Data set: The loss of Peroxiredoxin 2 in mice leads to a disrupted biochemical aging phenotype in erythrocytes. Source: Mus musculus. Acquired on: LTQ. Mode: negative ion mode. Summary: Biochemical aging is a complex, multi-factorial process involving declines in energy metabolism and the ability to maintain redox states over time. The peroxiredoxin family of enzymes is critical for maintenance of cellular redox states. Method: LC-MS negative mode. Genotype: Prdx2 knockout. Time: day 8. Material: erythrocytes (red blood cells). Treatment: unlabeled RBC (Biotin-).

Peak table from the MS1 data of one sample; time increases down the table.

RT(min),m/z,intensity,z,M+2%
5.08,369.4,1.9e3,-,-
5.08,513.1,1.3e3,-,-
5.08,299.3,1.6e4,-,-
5.08,311.3,1.2e4,-,-
5.08,429.1,3.0e3,-,-
5.08,262.3,2.7e3,-,-
5.08,649.0,2.5e3,-,-
5.08,458.6,2.2e3,-,-
5.08,487.1,1.4e3,-,-
5.09,385.1,3.5e3,-,-
5.09,309.3,2.9e3,-,-
5.09,328.2,2.7e3,-,-
5.09,500.5,2.4e3,-,-
5.09,869.8,1.9e3,-,-
5.09,463.1,1.9e3,-,-
5.10,266.4,1.2e4,-,-
5.10,265.3,5.7e3,-,-
5.10,398.8,4.7e3,-,-
5.10,374.3,2.7e3,-,-
5.10,441.5,2.7e3,-,-
5.10,735.7,2.5e3,-,-
5.10,720.2,1.9e3,-,-
5.10,478.1,1.8e3,-,-
5.10,605.5,1.5e3,-,-
5.10,481.0,1.4e3,-,-
5.10,264.4,3.4e3,-,-
5.10,608.9,1.8e3,-,-
5.11,334.9,1.2e4,-,-
5.11,206.3,1.1e4,-,-
5.11,344.2,8.1e3,-,-
5.11,205.1,5.6e3,-,-
5.11,348.5,5.3e3,-,-
5.11,415.4,2.9e3,-,-
5.11,871.2,2.8e3,1,-
5.11,556.9,2.4e3,-,-
5.11,576.2,2.2e3,-,-
5.11,505.6,2.0e3,-,-
5.11,260.2,1.8e3,-,-
5.11,436.0,1.8e3,-,-
5.11,434.6,1.8e3,-,-
